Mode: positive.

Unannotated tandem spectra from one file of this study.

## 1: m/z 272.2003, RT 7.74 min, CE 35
strong (>30%): 272.2011 201.1303

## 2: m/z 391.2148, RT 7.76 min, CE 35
strong (>30%): 149.0235 391.2160
medium (5-30%): 167.0361 57.0711 71.0869

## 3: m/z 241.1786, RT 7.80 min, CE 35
strong (>30%): 239.1214 241.1777 194.0967 239.0936
medium (5-30%): 195.1021 196.1146 222.0939

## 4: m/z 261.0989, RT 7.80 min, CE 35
strong (>30%): 90.9772
medium (5-30%): 220.9366

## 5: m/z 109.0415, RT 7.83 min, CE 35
strong (>30%): 108.0811
medium (5-30%): 109.0776

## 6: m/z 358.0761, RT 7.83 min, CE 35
strong (>30%): 109.0451 217.9895 358.0769
medium (5-30%): 219.9865 233.0129 235.0100 202.9658 110.0484
weak (<5%): 218.9926

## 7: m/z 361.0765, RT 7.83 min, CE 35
strong (>30%): 109.0451 219.9865
medium (5-30%): 235.0100 221.9835 110.0485 361.0769 220.9903 204.9629
weak (<5%): 237.0074 218.9931 359.0807

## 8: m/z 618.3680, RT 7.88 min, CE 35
strong (>30%): 155.1066 103.0400
medium (5-30%): 89.0610 99.0455

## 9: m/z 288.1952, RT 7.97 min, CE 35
strong (>30%): 84.0815 288.1963 90.9773
medium (5-30%): 220.9356

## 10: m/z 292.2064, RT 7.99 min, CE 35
strong (>30%): 292.2073 109.0452 70.0660 274.1968 177.0949

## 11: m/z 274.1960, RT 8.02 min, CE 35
strong (>30%): 274.1973

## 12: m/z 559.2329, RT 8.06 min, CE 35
strong (>30%): 199.0520 184.0312
medium (5-30%): 559.2318 344.1670 90.9781 201.0521 242.0983 330.1517 288.9268 200.0569 164.0853
